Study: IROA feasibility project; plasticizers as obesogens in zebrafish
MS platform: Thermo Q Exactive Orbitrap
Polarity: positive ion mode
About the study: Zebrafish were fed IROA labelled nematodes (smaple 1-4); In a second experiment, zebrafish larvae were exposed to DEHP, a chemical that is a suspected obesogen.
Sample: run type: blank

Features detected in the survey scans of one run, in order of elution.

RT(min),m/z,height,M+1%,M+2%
0.06,199.998,1.3e5,-,-
0.06,88.050,1.2e5,-,-
0.06,160.964,1.1e5,-,-
0.06,85.051,1.1e5,-,-
0.06,96.972,9.1e4,-,-
0.06,116.081,8.4e4,-,-
0.06,318.791,7.9e4,-,-
0.06,125.082,7.7e4,-,-
0.06,165.113,1.1e5,-,-
0.06,103.086,7.6e4,-,-
0.06,119.516,7.1e4,-,-
0.06,168.919,4.2e4,-,-
0.06,177.980,3.8e4,-,-
0.07,75.055,8.5e4,-,-
0.07,113.518,1.2e5,-,-
0.07,120.015,1.1e5,-,-
0.07,70.991,1.1e5,-,-
0.07,147.477,1.1e5,-,-
0.07,104.070,1.1e5,-,-
0.07,85.076,9.8e4,-,-
0.07,130.097,9.6e4,-,-
0.07,93.503,8.5e4,-,-
0.07,209.945,8.3e4,-,-
0.07,230.890,1.2e5,-,-
0.07,138.495,1.2e5,-,-
0.07,116.070,9.2e4,-,-
0.07,228.007,7.9e4,-,-
0.07,86.006,7.7e4,-,-
0.07,94.546,7.4e4,-,-
0.07,194.117,5.4e4,-,-
0.07,137.998,5.4e4,-,-
0.07,170.118,5.3e4,-,-
0.07,123.044,5.1e4,-,-
0.07,171.006,4.1e4,-,-
0.07,156.975,1.2e5,-,-
0.07,190.978,7.9e4,-,-
0.08,128.971,1.3e5,-,-
0.08,169.998,1.3e5,-,-
0.08,129.066,1.1e5,-,-
0.08,128.950,1.0e5,-,-
0.08,117.959,9.1e4,-,-
0.08,276.896,8.9e4,-,-
0.08,116.524,8.1e4,-,-
0.08,121.971,4.2e4,-,-
0.08,192.994,3.4e4,-,-
0.08,107.019,3.3e4,-,-
0.08,126.972,1.2e5,-,-
0.08,161.002,6.9e4,-,-
0.08,173.988,6.5e4,-,-
0.08,162.002,6.2e4,-,-
0.08,178.990,4.6e4,-,-
0.08,218.984,4.6e4,-,-
0.08,208.943,3.5e4,-,-
0.08,108.023,3.4e4,-,-
0.08,210.932,2.9e4,-,-
0.08,81.045,2.9e4,-,-
0.08,170.487,2.8e4,-,-
0.09,223.987,1.2e5,22,-
0.09,197.992,3.6e4,-,-
0.09,199.029,2.6e4,-,-
0.09,151.479,2.2e4,-,-
0.09,179.493,2.2e4,-,-
0.09,95.018,2.5e4,-,-
0.10,115.050,1.0e5,-,-
0.10,116.045,2.4e4,-,-
0.10,138.480,1.6e4,-,-
0.10,114.055,6.4e4,-,-
0.10,190.993,5.4e4,-,-
0.10,266.938,2.1e4,-,-
0.10,176.953,2.0e4,-,-
0.10,95.060,1.6e4,-,-
0.11,172.977,8.9e4,-,-
0.11,84.044,7.1e4,-,-
0.11,83.536,4.8e4,-,-
0.11,225.911,1.6e4,-,-
0.11,159.964,3.7e4,-,-
0.11,127.050,3.5e4,-,-
0.11,97.040,3.0e4,-,-
0.11,146.039,1.7e4,-,-
0.11,116.972,1.6e4,-,-
0.11,114.073,5.9e4,-,-
0.11,126.066,1.8e4,-,-
0.12,99.055,1.2e5,-,-
0.12,80.050,3.8e4,-,-
0.12,255.943,2.7e4,-,-
0.12,123.055,2.4e4,-,-
0.12,189.959,2.3e4,-,-
0.12,88.050,2.9e4,-,-
0.12,186.019,2.6e4,-,-
0.13,217.997,2.6e4,-,-
0.13,243.921,1.8e4,-,-
0.13,126.055,1.8e4,-,-
0.14,185.023,1.2e5,-,-
0.14,86.035,7.1e4,-,-
0.14,86.060,4.9e4,-,-
0.14,104.045,4.5e4,-,-
0.14,79.006,4.3e4,-,-
0.14,80.026,3.1e4,-,-
0.14,155.987,1.8e4,-,-
0.14,227.982,1.6e4,-,-
